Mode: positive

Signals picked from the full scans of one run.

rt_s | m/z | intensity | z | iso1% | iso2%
42 | 146.163 | 3.5e2 | 1 | 10 | -
43 | 398.898 | 2.3e2 | - | - | -
43 | 109.999 | 8.2e2 | - | - | -
43 | 223.985 | 6.7e2 | - | - | -
43 | 200.967 | 4.9e2 | - | - | -
43 | 640.877 | 4.8e2 | 1 | 61 | 53
43 | 182.960 | 4.4e2 | - | - | -
43 | 638.877 | 3.9e2 | - | - | -
43 | 426.894 | 3.7e2 | - | - | -
43 | 654.855 | 3.5e2 | - | - | -
43 | 442.872 | 3.5e2 | 1 | 39 | -
43 | 639.880 | 3.4e2 | - | - | -
43 | 112.006 | 3.3e2 | - | - | -
43 | 656.858 | 3.2e2 | 1 | 58 | 47
43 | 556.854 | 3.1e2 | 1 | 56 | 59
43 | 225.987 | 2.8e2 | 1 | 23 | -
43 | 540.873 | 2.5e2 | - | - | -
43 | 224.989 | 2.5e2 | - | - | -
43 | 655.857 | 2.5e2 | - | - | -
43 | 382.924 | 2.4e2 | - | - | -
43 | 384.921 | 2.4e2 | - | - | -
43 | 670.835 | 2.2e2 | - | - | -
43 | 428.897 | 2.1e2 | - | - | -
43 | 114.987 | 2.1e2 | - | - | -
43 | 427.897 | 2.1e2 | - | - | -
43 | 202.970 | 2.0e2 | - | - | -
43 | 542.872 | 2.0e2 | 1 | 46 | -
43 | 671.835 | 1.8e2 | - | - | -
43 | 541.876 | 1.8e2 | - | - | -
43 | 184.960 | 1.7e2 | - | - | -
43 | 400.902 | 1.6e2 | - | - | -
43 | 201.975 | 1.6e2 | - | - | -
43 | 410.918 | 1.6e2 | - | - | -
43 | 643.867 | 1.6e2 | - | - | -
43 | 572.833 | 1.5e2 | - | - | -
43 | 216.948 | 1.4e2 | - | - | -
44 | 198.936 | 6.6e2 | 1 | 23 | -
44 | 111.010 | 3.4e2 | - | - | -
44 | 125.985 | 2.8e2 | - | - | -
44 | 214.915 | 2.6e2 | - | - | -
44 | 312.917 | 2.6e2 | - | - | -
44 | 128.019 | 2.1e2 | - | - | -
44 | 672.833 | 1.9e2 | 1 | 43 | 51
44 | 268.945 | 1.7e2 | - | - | -
44 | 183.963 | 1.7e2 | - | - | -
44 | 151.035 | 1.7e2 | - | - | -
44 | 383.925 | 1.6e2 | - | - | -
44 | 239.964 | 1.6e2 | - | - | -
44 | 328.895 | 1.5e2 | - | - | -
45 | 131.127 | 4.0e2 | - | - | -
45 | 114.100 | 3.5e2 | - | - | -
46 | 320.862 | 1.1e3 | - | - | -
46 | 322.862 | 4.4e2 | - | - | -
47 | 632.645 | 7.3e2 | - | - | -
47 | 718.607 | 5.3e2 | - | - | -
47 | 296.804 | 4.1e2 | - | - | -
47 | 884.531 | 3.9e2 | - | - | -
47 | 886.530 | 3.5e2 | - | - | -
47 | 806.530 | 3.4e2 | - | - | -
47 | 382.761 | 3.3e2 | - | - | -
47 | 890.497 | 2.2e2 | - | - | -
47 | 974.462 | 1.8e2 | - | - | -
47 | 888.524 | 1.5e2 | - | - | -
48 | 290.842 | 3.2e3 | - | - | -
48 | 542.725 | 1.3e3 | - | - | -
48 | 292.844 | 1.2e3 | - | - | -
48 | 122.921 | 1.1e3 | - | - | -
48 | 458.764 | 1.0e3 | - | - | -
48 | 544.724 | 8.0e2 | - | - | -
48 | 208.883 | 6.4e2 | - | - | -
48 | 460.762 | 4.8e2 | - | - | -
48 | 710.648 | 3.3e2 | - | - | -
48 | 878.564 | 2.6e2 | - | - | -
48 | 124.922 | 2.4e2 | - | - | -
48 | 712.646 | 2.2e2 | - | - | -
48 | 291.849 | 1.5e2 | - | - | -
48 | 294.844 | 1.5e2 | - | - | -
48 | 532.699 | 6.1e2 | - | - | -
48 | 534.697 | 5.3e2 | - | - | -
48 | 870.549 | 1.8e2 | - | - | -
48 | 868.549 | 1.8e2 | - | - | -
49 | 208.970 | 1.2e3 | - | - | -
49 | 251.027 | 9.0e2 | - | - | -
49 | 181.960 | 7.3e2 | - | - | -
49 | 112.895 | 5.1e2 | - | - | -
49 | 418.949 | 2.2e2 | - | - | -
49 | 224.985 | 3.5e2 | - | - | -
50 | 185.029 | 1.6e3 | - | - | -
50 | 323.937 | 5.9e2 | - | - | -
50 | 175.115 | 7.9e2 | - | - | -
50 | 147.073 | 6.0e2 | - | - | -
51 | 130.043 | 6.3e2 | - | - | -
51 | 104.099 | 6.4e2 | - | - | -
51 | 258.109 | 1.5e2 | - | - | -
53 | 455.110 | 3.8e2 | - | - | -
53 | 219.024 | 3.3e2 | - | - | -
54 | 353.080 | 1.7e2 | - | - | -
55 | 427.092 | 3.1e2 | - | - | -
55 | 263.014 | 2.9e2 | - | - | -
56 | 723.192 | 7.4e2 | 1 | 29 | -
